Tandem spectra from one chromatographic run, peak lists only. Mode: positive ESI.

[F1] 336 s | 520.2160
{"peak_mz": [293.1045,149.0574,184.0694,104.1025,163.0822,261.0866,337.0912,193.0889,149.0114,294.1036],
 "abundance": [100,81,70,58,32,29,29,25,23,21]}

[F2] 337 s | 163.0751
{"peak_mz": [163.0785,105.0330,106.0398,106.0266],
 "abundance": [100,40,14,8]}

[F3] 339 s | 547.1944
{"peak_mz": [337.1039,233.0781,545.1745,338.0891,338.1122,337.2299],
 "abundance": [100,17,14,8,8,6]}

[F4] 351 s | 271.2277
{"peak_mz": [223.1648,224.2061,179.1508,236.2066,183.0891,149.0607,109.1020,209.0068],
 "abundance": [100,100,73,64,45,37,12,12]}

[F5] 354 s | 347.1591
{"peak_mz": [291.1061,345.1873,235.0192,310.2461,172.0778,155.0699,162.9331,291.0812,109.0793,333.3045],
 "abundance": [100,60,57,50,48,47,47,45,42,41]}

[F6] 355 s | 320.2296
{"peak_mz": [320.2263,301.2193,318.2246,253.1947,301.1634,203.0929,168.1420,124.0085,303.0758,207.0871],
 "abundance": [100,68,21,21,21,19,18,18,16,15]}

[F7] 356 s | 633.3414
{"peak_mz": [365.1340,337.1047,454.3484,338.1074,455.3650,366.1386,154.0869,472.3458,337.0330,436.3384],
 "abundance": [100,65,39,24,19,19,18,16,14,13]}

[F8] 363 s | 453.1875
{"peak_mz": [453.1879,295.0711,245.1334,291.2187,296.0716,451.3231,291.1871,317.1910,155.0686,311.0400],
 "abundance": [100,7,5,4,4,4,4,4,4,3]}

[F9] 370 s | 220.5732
{"peak_mz": [163.0768,105.0335,215.0201,160.9914,200.9894,162.0029,104.9867,197.0076,163.0459,106.0438],
 "abundance": [100,46,22,18,18,18,17,15,15,14]}

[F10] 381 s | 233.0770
{"peak_mz": [233.0774,179.0012,160.9902,103.0562,122.8398],
 "abundance": [100,8,7,3,3]}

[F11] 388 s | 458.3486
{"peak_mz": [441.3285,458.3460,315.1761,247.2086,147.0838,165.0865,424.3446,442.3212,316.2043,133.0863],
 "abundance": [100,54,52,29,25,23,23,22,21,21]}

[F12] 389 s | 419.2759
{"peak_mz": [163.0766,419.2779,164.0803,105.0330,177.1074,239.1539],
 "abundance": [100,30,11,10,5,4]}

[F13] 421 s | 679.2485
{"peak_mz": [365.1339,677.4817,337.0996,366.1377,338.1041,133.0873,367.1379],
 "abundance": [100,91,57,34,12,6,5]}

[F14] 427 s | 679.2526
{"peak_mz": [365.1367,337.1058,677.4829,366.1413,338.1062,365.0632],
 "abundance": [100,48,35,17,12,4]}

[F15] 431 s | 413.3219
{"peak_mz": [413.3202,411.3537,149.0190,99.0811,397.3618,397.3105,121.0358,99.0387,239.1917,209.0564],
 "abundance": [100,16,7,6,6,5,5,5,5,5]}

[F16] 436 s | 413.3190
{"peak_mz": [395.3700,177.1310,159.1218,411.3666,161.1264,396.3766,275.2632,393.3474,395.3134,171.1387],
 "abundance": [100,65,60,53,47,42,39,39,34,33]}

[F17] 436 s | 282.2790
{"peak_mz": [282.2829,265.2578,109.0853,115.0729,143.1055,123.0840,241.1962,142.1254,137.1327,149.1375],
 "abundance": [100,24,13,13,11,11,10,10,9,9]}

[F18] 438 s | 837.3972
{"peak_mz": [495.2599,365.1422,496.2744,835.5090,184.0731,366.1431,497.2636,495.1827,479.3371,241.0411],
 "abundance": [100,52,46,22,19,17,16,15,15,13]}

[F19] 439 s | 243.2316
{"peak_mz": [149.1396,83.0788,103.0679,205.1909,203.0372,227.1121,163.9557],
 "abundance": [100,94,83,67,65,52,29]}

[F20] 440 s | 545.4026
{"peak_mz": [545.4055,337.1039,339.2781,440.3470,543.3366,542.3785,276.1872,359.1993,507.3329,543.3752],
 "abundance": [100,79,24,21,20,19,19,18,17,17]}

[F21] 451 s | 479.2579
{"peak_mz": [479.2582,423.2097,423.1821,397.3254,107.0889,445.3307,195.1037,311.0764,239.1140,463.3065],
 "abundance": [100,21,13,7,7,7,6,6,6,5]}

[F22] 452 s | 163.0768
{"peak_mz": [95.0489,105.0282,105.0394,147.0692],
 "abundance": [100,63,62,55]}

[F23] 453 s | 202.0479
{"peak_mz": [202.0482,101.1632],
 "abundance": [100,5]}

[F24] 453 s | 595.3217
{"peak_mz": [180.9911,521.2417,465.1877,237.0594,293.1130,409.1264,99.0087,155.0709,412.3602,349.1789],
 "abundance": [100,85,68,46,43,43,32,32,32,31]}

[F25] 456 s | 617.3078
{"peak_mz": [617.3062,315.0964,269.1363,389.1606,259.0248,275.0240,179.0652,351.1534,561.2314,561.2469],
 "abundance": [100,21,15,8,7,6,5,5,4,4]}

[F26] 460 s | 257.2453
{"peak_mz": [257.2430,163.0755,159.1455,146.1184,163.0544,97.0872,165.1631,101.0579,103.0748,109.0992],
 "abundance": [100,43,28,27,26,26,20,19,19,18]}

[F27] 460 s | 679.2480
{"peak_mz": [365.1368,337.1037,337.0533,366.1431,338.1096,310.2847,367.1418,505.3373,164.0772,265.1116],
 "abundance": [100,66,20,20,16,13,12,8,7,7]}

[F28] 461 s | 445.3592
{"peak_mz": [443.3286,445.3649,259.0372,427.3586,333.0957,389.1580,425.3298,207.1754,282.1334,203.1806],
 "abundance": [100,73,31,29,27,24,23,23,22,20]}

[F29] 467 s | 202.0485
{"peak_mz": [202.0481,168.0942,188.8224],
 "abundance": [100,15,5]}

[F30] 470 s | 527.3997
{"peak_mz": [251.0589,245.1371,325.1275,339.2914,381.1854,269.0740,269.0470,227.1304,245.1086,525.3815],
 "abundance": [100,86,81,59,55,53,51,43,33,28]}

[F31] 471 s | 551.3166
{"peak_mz": [551.3206,549.3708,449.2587,549.2748,338.1133,313.0726,331.1958,451.2641,377.2078,167.1034],
 "abundance": [100,17,6,4,4,4,3,3,3,3]}

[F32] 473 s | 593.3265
{"peak_mz": [593.3286,537.2648,236.9984,591.4272,217.1371,101.0584,575.4711,538.2403,184.1289,437.2177],
 "abundance": [100,18,7,6,5,5,4,4,4,4]}

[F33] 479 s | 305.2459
{"peak_mz": [145.0806,89.0213,265.0864,251.9059,185.7741],
 "abundance": [100,83,66,29,23]}

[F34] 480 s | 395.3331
{"peak_mz": [199.1507,157.1078,393.3518,376.3597,168.1008,269.1670,117.0725,279.9742,313.2871,175.1030],
 "abundance": [100,91,77,76,56,56,55,48,47,46]}

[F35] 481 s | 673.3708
{"peak_mz": [673.3755,407.2056,617.3090,670.4633,285.0541,408.2101,407.1224,561.2538,283.2288,515.2500],
 "abundance": [100,26,10,9,8,8,8,8,8,8]}

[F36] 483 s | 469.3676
{"peak_mz": [467.3624,299.2570,281.2460,215.1779,81.0664,248.1637,300.2588,451.3450,110.1112,189.0874],
 "abundance": [100,97,69,65,64,64,53,53,52,51]}

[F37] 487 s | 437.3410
{"peak_mz": [437.3387,215.1745,230.9690,213.1214,435.2943,247.2030,161.1281,285.1914,435.3405,130.0372],
 "abundance": [100,11,11,10,10,9,9,9,9,8]}

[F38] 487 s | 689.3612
{"peak_mz": [497.2748,117.0913,353.2206,233.1813,328.7022,687.4733,479.2566,175.1321,621.4156,198.0252],
 "abundance": [100,91,82,67,61,60,54,53,51,50]}

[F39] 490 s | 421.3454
{"peak_mz": [421.3473,180.9809,180.9997,141.0729,183.1236,175.1462,337.3003,243.2096,161.1190,97.0959],
 "abundance": [100,12,12,10,9,9,9,8,8,8]}

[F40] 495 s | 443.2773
{"peak_mz": [441.3388,441.3676,177.1192,111.1118,233.1999,161.0827,179.1858,316.2298,441.3038,227.1221],
 "abundance": [100,80,71,66,64,61,59,55,54,53]}

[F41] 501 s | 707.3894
{"peak_mz": [707.3969,233.1723,175.1320,405.2917,367.2767,117.0743,118.0925,365.1431,115.0717,599.4561],
 "abundance": [100,29,28,24,21,19,16,14,13,13]}

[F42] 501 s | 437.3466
{"peak_mz": [437.3451,421.3528,233.1526,213.1221,421.2646,273.1980,193.1195,189.1192,169.1096,353.2505],
 "abundance": [100,83,75,59,54,53,47,45,44,42]}

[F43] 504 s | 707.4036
{"peak_mz": [707.3937,337.1049,651.3335,652.3277,315.0354,233.1784,551.2767,337.0722,291.2235,577.2609],
 "abundance": [100,10,10,8,4,4,4,4,3,3]}

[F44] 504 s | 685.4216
{"peak_mz": [295.0076,315.0372,297.0302,297.0132,267.0145,613.3636,313.0214,179.0368,249.0020,483.2272],
 "abundance": [100,82,76,75,71,63,55,52,48,47]}

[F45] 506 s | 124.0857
{"peak_mz": [124.0883,112.4661],
 "abundance": [100,15]}

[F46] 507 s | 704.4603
{"peak_mz": [297.0239,315.0351,248.9971,483.2188,613.3571,267.0164,313.0167,295.0199,611.3376,614.3549],
 "abundance": [100,69,44,40,39,39,37,34,31,27]}

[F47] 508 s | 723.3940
{"peak_mz": [723.3913,721.3947,667.3525,538.1910,555.1867,481.1323,611.2562,207.0666,702.4734,719.5191],
 "abundance": [100,13,10,7,7,7,6,6,6,6]}

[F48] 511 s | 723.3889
{"peak_mz": [723.3922,667.3348,721.4822,555.2062,352.0586,537.1830,397.0629,533.3835,622.3074,466.2165],
 "abundance": [100,35,13,8,7,6,6,6,6,6]}

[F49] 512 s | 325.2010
{"peak_mz": [243.2082,95.0766,203.1475,109.1034,149.1321,188.1217,323.1471,222.0264,309.1783,303.3132],
 "abundance": [100,84,84,82,79,79,67,60,56,37]}

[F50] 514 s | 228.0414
{"peak_mz": [228.0405,149.0641,91.0567,211.0903,136.0898],
 "abundance": [100,42,36,19,9]}

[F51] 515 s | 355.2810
{"peak_mz": [355.2813,353.1494,222.0577,179.1621,240.0761,201.1544,353.2698,353.2972,118.9303,314.9528],
 "abundance": [100,14,13,8,8,8,8,7,4,4]}

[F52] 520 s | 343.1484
{"peak_mz": [163.0732,105.0269,328.2038,163.0310,299.1906,323.2263,341.2583,209.9422],
 "abundance": [100,13,11,11,11,9,9,5]}

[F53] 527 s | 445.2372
{"peak_mz": [443.3265,445.2360,159.1234,117.0885,331.2612,408.3791,233.0725,357.3180,289.2585,333.0837],
 "abundance": [100,58,20,19,16,15,14,14,13,13]}

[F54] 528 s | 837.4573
{"peak_mz": [837.4612,835.4717,835.4975,707.3288,651.2551,781.3849,640.3406,726.3069,725.3379,782.4139],
 "abundance": [100,10,10,8,8,6,6,6,5,5]}

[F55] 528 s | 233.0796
{"peak_mz": [233.0756,175.0790,207.0793],
 "abundance": [100,23,20]}

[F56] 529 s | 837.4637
{"peak_mz": [837.4619,835.4878,635.3235,725.3395,782.4017,595.2037,233.1833,714.4037,605.3124,781.3832],
 "abundance": [100,19,6,6,5,5,4,4,3,3]}

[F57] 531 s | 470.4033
{"peak_mz": [429.3717,430.3795,411.3582,195.1420,429.3029,430.3186,177.1302,227.2869,281.2335,431.3857],
 "abundance": [100,33,13,12,10,9,7,7,6,6]}

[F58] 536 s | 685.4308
{"peak_mz": [685.4236,386.2935,682.6105,129.0873,263.2412,167.1434,295.1643,285.1162,316.2586,650.5492],
 "abundance": [100,19,19,17,16,15,14,14,14,13]}

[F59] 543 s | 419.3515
{"peak_mz": [153.0510,209.1283,131.0754,417.2974,364.7532,417.2238],
 "abundance": [100,21,18,11,8,8]}

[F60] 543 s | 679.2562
{"peak_mz": [337.1054,365.1337,366.1403,677.4932,338.1079,663.4390,197.1225,365.0948,366.0972,664.4438],
 "abundance": [100,75,60,51,35,33,29,28,28,24]}

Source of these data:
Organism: Homo sapiens
Acquired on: maXis
Clinical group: deceased
Extract: 80% methanol
Treatment: decomposition of donor body outdoors
Method: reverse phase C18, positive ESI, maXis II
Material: skin swab
Data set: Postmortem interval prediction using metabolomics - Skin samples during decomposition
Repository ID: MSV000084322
